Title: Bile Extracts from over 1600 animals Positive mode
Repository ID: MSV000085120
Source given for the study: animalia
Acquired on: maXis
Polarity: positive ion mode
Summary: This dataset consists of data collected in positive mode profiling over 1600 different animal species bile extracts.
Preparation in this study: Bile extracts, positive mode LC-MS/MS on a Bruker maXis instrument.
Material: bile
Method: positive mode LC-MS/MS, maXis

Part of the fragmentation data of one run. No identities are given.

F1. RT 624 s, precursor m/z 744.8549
{158.964, 75}; {200.953, 999}; {226.954, 261}; {268.999, 69}; {270.976, 409}; {336.884, 83}; {336.927, 272}; {377.216, 65}; {404.913, 69}; {433.237, 80}

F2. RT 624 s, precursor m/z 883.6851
{158.963, 39}; {200.954, 142}; {216.921, 48}; {226.956, 162}; {270.981, 140}; {336.928, 92}; {337.936, 32}; {362.926, 56}; {404.928, 59}; {883.688, 999}

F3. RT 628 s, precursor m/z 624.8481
{158.960, 143}; {200.952, 91}; {216.921, 134}; {226.951, 295}; {340.354, 71}; {476.003, 79}; {539.964, 72}; {540.009, 207}; {622.027, 999}; {623.029, 244}

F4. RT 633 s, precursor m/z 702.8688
{158.967, 273}; {226.954, 999}; {227.954, 49}; {294.942, 105}; {362.890, 31}; {362.929, 55}; {430.925, 30}

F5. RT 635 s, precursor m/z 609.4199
{135.004, 160}; {158.963, 62}; {200.953, 999}; {201.960, 51}; {226.956, 136}; {270.975, 121}; {336.926, 157}; {404.881, 42}; {404.921, 44}; {607.538, 37}

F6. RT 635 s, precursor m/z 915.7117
{146.985, 50}; {158.967, 90}; {200.957, 84}; {216.923, 46}; {226.952, 349}; {378.918, 44}; {508.937, 53}; {780.510, 80}; {780.543, 92}; {915.709, 999}

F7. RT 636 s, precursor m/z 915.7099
{135.005, 29}; {158.967, 74}; {200.955, 54}; {216.905, 32}; {216.921, 33}; {226.954, 224}; {362.924, 32}; {780.469, 32}; {780.546, 69}; {915.710, 999}

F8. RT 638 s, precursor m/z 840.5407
{158.967, 164}; {226.954, 999}; {294.944, 96}; {362.926, 240}; {430.914, 182}; {498.910, 47}; {584.301, 367}; {585.306, 132}; {586.303, 50}; {840.539, 859}

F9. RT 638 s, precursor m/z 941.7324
{158.962, 41}; {200.953, 88}; {226.954, 359}; {270.978, 60}; {294.940, 53}; {362.926, 100}; {430.911, 64}; {623.512, 44}; {747.530, 45}; {941.721, 999}

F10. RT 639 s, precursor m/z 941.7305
{146.986, 75}; {158.963, 74}; {200.952, 65}; {226.952, 494}; {243.942, 53}; {270.979, 58}; {294.939, 84}; {362.915, 110}; {430.904, 65}; {941.731, 999}

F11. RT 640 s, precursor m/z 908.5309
{158.965, 114}; {226.954, 999}; {294.936, 95}; {362.931, 221}; {430.915, 232}; {584.303, 117}; {840.537, 687}; {841.457, 87}; {841.550, 374}; {842.557, 110}

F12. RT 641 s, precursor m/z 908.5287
{158.967, 168}; {226.953, 985}; {362.926, 323}; {430.914, 245}; {498.902, 80}; {584.292, 123}; {585.303, 117}; {840.540, 999}; {841.538, 388}; {842.539, 166}

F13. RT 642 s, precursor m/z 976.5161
{226.953, 999}; {294.934, 127}; {362.927, 430}; {430.906, 327}; {498.887, 76}; {498.908, 89}; {584.300, 139}; {840.547, 979}; {841.542, 539}; {842.527, 184}

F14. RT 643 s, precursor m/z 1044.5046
{226.951, 738}; {362.918, 324}; {430.922, 320}; {498.903, 181}; {566.886, 177}; {838.544, 101}; {840.462, 228}; {840.532, 999}; {841.545, 594}; {842.542, 166}

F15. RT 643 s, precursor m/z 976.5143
{226.926, 121}; {226.954, 509}; {294.936, 121}; {362.924, 362}; {430.912, 350}; {498.905, 159}; {584.291, 167}; {840.543, 999}; {841.541, 519}; {842.526, 169}

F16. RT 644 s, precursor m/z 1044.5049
{158.965, 149}; {226.952, 678}; {362.916, 338}; {430.908, 415}; {498.899, 246}; {566.893, 145}; {840.543, 999}; {841.546, 563}; {842.555, 105}; {843.534, 109}

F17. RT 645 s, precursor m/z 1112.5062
{158.965, 127}; {226.954, 379}; {362.925, 237}; {430.913, 279}; {498.885, 175}; {566.882, 135}; {634.872, 109}; {840.544, 999}; {841.535, 474}; {842.535, 177}

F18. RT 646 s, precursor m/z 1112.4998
{226.952, 359}; {362.930, 354}; {430.911, 372}; {498.911, 241}; {566.884, 138}; {840.536, 999}; {841.545, 437}; {842.474, 122}; {842.540, 209}; {843.546, 142}

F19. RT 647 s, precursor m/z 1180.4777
{226.953, 359}; {362.930, 279}; {430.921, 451}; {498.898, 165}; {566.895, 104}; {634.872, 143}; {840.536, 999}; {841.543, 779}; {842.536, 313}; {908.492, 158}

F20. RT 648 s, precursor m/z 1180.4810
{226.953, 261}; {362.930, 190}; {430.902, 232}; {498.862, 115}; {498.903, 147}; {566.886, 189}; {702.880, 125}; {840.538, 999}; {841.552, 445}; {842.541, 133}

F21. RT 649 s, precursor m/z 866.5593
{226.927, 88}; {226.952, 302}; {294.937, 71}; {584.301, 487}; {585.255, 81}; {585.310, 141}; {586.298, 99}; {864.542, 134}; {864.583, 80}; {866.552, 999}

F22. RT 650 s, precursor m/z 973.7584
{226.951, 841}; {294.935, 116}; {362.927, 508}; {430.913, 336}; {498.894, 155}; {840.395, 195}; {840.539, 999}; {841.532, 436}; {842.534, 118}; {973.755, 937}

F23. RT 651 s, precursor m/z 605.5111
{134.995, 27}; {158.968, 24}; {200.946, 121}; {252.066, 15}; {336.925, 22}; {602.258, 15}; {605.514, 999}

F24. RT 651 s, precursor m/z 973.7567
{226.953, 562}; {294.937, 107}; {362.924, 225}; {430.916, 293}; {584.269, 113}; {584.308, 123}; {840.542, 999}; {841.538, 425}; {842.537, 100}; {973.753, 806}

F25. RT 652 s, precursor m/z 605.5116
{158.948, 10}; {200.952, 106}; {226.932, 11}; {226.955, 15}; {264.262, 12}; {605.512, 999}

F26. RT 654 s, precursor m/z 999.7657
{158.966, 92}; {216.935, 51}; {226.952, 164}; {294.941, 84}; {362.909, 67}; {584.288, 52}; {866.558, 503}; {867.558, 190}; {868.570, 58}; {999.773, 999}

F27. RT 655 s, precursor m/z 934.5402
{200.955, 121}; {226.948, 262}; {362.936, 92}; {430.910, 94}; {584.304, 166}; {866.553, 999}; {867.557, 571}; {868.520, 164}; {868.560, 265}; {869.551, 112}

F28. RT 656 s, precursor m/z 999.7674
{158.970, 117}; {200.954, 72}; {226.952, 170}; {584.312, 83}; {796.447, 52}; {840.537, 71}; {866.432, 80}; {866.556, 645}; {867.542, 217}; {999.772, 999}

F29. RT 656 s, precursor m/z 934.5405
{216.925, 52}; {226.953, 329}; {294.934, 53}; {362.939, 60}; {584.302, 114}; {866.411, 61}; {866.552, 999}; {867.558, 457}; {868.557, 311}; {869.579, 83}

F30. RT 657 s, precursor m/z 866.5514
{158.966, 84}; {200.951, 45}; {226.952, 233}; {284.885, 34}; {362.926, 37}; {392.881, 34}; {430.916, 42}; {584.300, 489}; {585.307, 147}; {866.559, 999}

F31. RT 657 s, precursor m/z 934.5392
{226.953, 471}; {294.944, 130}; {362.921, 157}; {584.300, 197}; {866.419, 149}; {866.444, 161}; {866.561, 999}; {867.494, 149}; {867.563, 481}; {868.568, 415}

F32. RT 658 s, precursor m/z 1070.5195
{226.950, 336}; {362.933, 110}; {430.896, 97}; {528.863, 95}; {584.301, 81}; {840.562, 84}; {866.567, 999}; {867.557, 451}; {868.563, 231}; {869.564, 83}

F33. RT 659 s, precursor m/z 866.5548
{158.966, 54}; {200.955, 58}; {226.953, 184}; {362.918, 39}; {584.152, 36}; {584.211, 53}; {584.301, 351}; {585.302, 249}; {586.310, 42}; {866.556, 999}

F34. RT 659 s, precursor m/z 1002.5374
{158.962, 99}; {226.952, 361}; {362.928, 113}; {430.912, 125}; {584.289, 111}; {866.555, 999}; {867.566, 413}; {868.557, 197}; {999.774, 621}; {1000.782, 334}

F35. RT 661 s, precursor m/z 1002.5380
{158.970, 93}; {226.951, 477}; {294.936, 104}; {430.907, 169}; {584.283, 159}; {866.549, 999}; {867.555, 620}; {868.541, 211}; {999.765, 520}; {1000.779, 337}

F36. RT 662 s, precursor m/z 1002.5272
{226.953, 350}; {430.909, 164}; {584.301, 170}; {866.421, 132}; {866.553, 999}; {867.550, 535}; {868.564, 226}; {869.564, 108}; {999.775, 259}; {1000.772, 137}

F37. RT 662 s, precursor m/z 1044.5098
{158.967, 53}; {226.952, 558}; {362.920, 388}; {430.915, 320}; {498.855, 55}; {498.899, 176}; {566.884, 112}; {840.543, 999}; {841.543, 504}; {842.550, 164}

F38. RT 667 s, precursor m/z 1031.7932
{158.960, 81}; {226.948, 320}; {270.976, 91}; {294.938, 79}; {362.920, 70}; {420.872, 72}; {430.911, 66}; {472.877, 65}; {840.524, 68}; {1031.787, 999}

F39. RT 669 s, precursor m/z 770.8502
{158.967, 138}; {226.952, 999}; {227.955, 40}; {294.940, 57}; {362.928, 129}; {430.916, 71}

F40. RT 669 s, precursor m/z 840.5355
{158.966, 107}; {226.954, 999}; {227.959, 56}; {294.940, 125}; {362.927, 235}; {430.905, 214}; {584.300, 393}; {585.260, 65}; {585.308, 129}; {840.541, 753}

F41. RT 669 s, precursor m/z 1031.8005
{226.950, 232}; {294.943, 50}; {352.904, 54}; {362.927, 53}; {420.879, 74}; {430.898, 38}; {472.903, 38}; {566.888, 40}; {866.546, 49}; {1031.804, 999}

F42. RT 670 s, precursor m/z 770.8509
{158.962, 178}; {226.952, 999}; {227.949, 24}; {294.942, 93}; {362.923, 174}; {430.918, 72}

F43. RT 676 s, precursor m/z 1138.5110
{226.922, 101}; {226.951, 324}; {362.929, 208}; {430.913, 283}; {840.543, 96}; {866.556, 999}; {867.496, 245}; {867.559, 530}; {868.551, 137}; {869.565, 96}

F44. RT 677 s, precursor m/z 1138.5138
{226.952, 345}; {294.934, 98}; {336.926, 111}; {430.907, 231}; {498.881, 110}; {840.558, 106}; {866.560, 999}; {867.558, 630}; {868.497, 142}; {868.557, 332}

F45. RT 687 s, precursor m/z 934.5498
{158.972, 112}; {226.949, 395}; {294.960, 81}; {362.919, 95}; {430.911, 92}; {584.290, 137}; {866.557, 999}; {867.443, 138}; {867.557, 532}; {868.572, 255}

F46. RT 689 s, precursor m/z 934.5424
{158.965, 91}; {226.914, 85}; {226.949, 467}; {292.973, 71}; {336.919, 70}; {362.935, 111}; {584.303, 122}; {866.553, 999}; {867.569, 498}; {868.557, 273}

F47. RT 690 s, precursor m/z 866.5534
{158.962, 124}; {200.955, 51}; {226.953, 498}; {243.946, 47}; {362.929, 95}; {584.207, 71}; {584.301, 621}; {585.298, 195}; {586.302, 56}; {866.556, 999}

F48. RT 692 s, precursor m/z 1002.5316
{158.961, 179}; {226.952, 528}; {270.974, 154}; {362.915, 199}; {430.917, 176}; {584.306, 165}; {866.558, 999}; {867.558, 642}; {868.510, 125}; {868.564, 224}

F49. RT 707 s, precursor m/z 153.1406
{96.043, 54}; {96.083, 189}; {125.098, 139}; {153.139, 999}

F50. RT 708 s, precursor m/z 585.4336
{107.970, 76}; {135.003, 93}; {158.965, 468}; {176.064, 155}; {226.952, 999}; {243.936, 248}; {244.998, 64}; {247.082, 64}; {381.280, 71}; {585.438, 157}

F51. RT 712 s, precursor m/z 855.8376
{158.966, 106}; {226.890, 59}; {226.953, 999}; {243.943, 231}; {294.942, 81}; {311.924, 169}; {313.018, 61}; {362.929, 164}; {379.910, 148}; {430.910, 102}

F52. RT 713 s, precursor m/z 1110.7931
{158.966, 144}; {226.951, 650}; {294.927, 149}; {362.919, 553}; {430.918, 999}; {498.905, 428}; {566.883, 318}; {634.880, 245}; {702.855, 162}; {840.549, 178}

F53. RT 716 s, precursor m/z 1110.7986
{158.959, 113}; {226.952, 851}; {362.927, 714}; {430.916, 999}; {498.893, 402}; {566.885, 373}; {634.870, 190}; {702.858, 320}; {770.875, 123}; {840.544, 223}

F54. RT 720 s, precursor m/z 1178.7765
{158.963, 172}; {226.953, 999}; {362.930, 451}; {430.851, 122}; {430.915, 923}; {498.898, 465}; {566.884, 376}; {634.869, 163}; {702.855, 215}; {840.543, 199}

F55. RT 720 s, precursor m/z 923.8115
{158.969, 142}; {226.952, 999}; {227.960, 134}; {243.930, 104}; {244.975, 106}; {294.938, 105}; {362.923, 291}; {379.919, 88}; {430.906, 146}; {447.899, 212}

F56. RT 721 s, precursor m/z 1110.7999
{226.953, 963}; {294.942, 192}; {362.885, 175}; {362.926, 938}; {430.913, 999}; {498.905, 499}; {566.893, 521}; {702.867, 200}; {840.536, 267}; {841.542, 137}

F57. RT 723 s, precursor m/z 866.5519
{158.962, 121}; {200.956, 74}; {226.952, 999}; {294.941, 75}; {362.922, 152}; {363.953, 92}; {430.924, 123}; {584.276, 380}; {585.303, 133}; {866.552, 982}

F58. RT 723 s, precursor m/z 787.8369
{158.967, 211}; {184.073, 578}; {185.076, 127}; {226.952, 999}; {243.944, 209}; {294.935, 97}; {311.940, 108}; {362.922, 178}; {447.901, 94}; {649.509, 97}

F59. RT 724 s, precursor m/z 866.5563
{158.966, 150}; {226.947, 714}; {256.959, 76}; {270.978, 85}; {294.937, 91}; {430.892, 115}; {584.293, 895}; {585.281, 272}; {586.288, 101}; {866.552, 999}

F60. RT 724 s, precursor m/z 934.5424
{158.972, 108}; {200.953, 106}; {226.951, 999}; {294.934, 110}; {362.923, 459}; {430.910, 150}; {584.304, 157}; {866.556, 868}; {867.548, 520}; {868.550, 243}
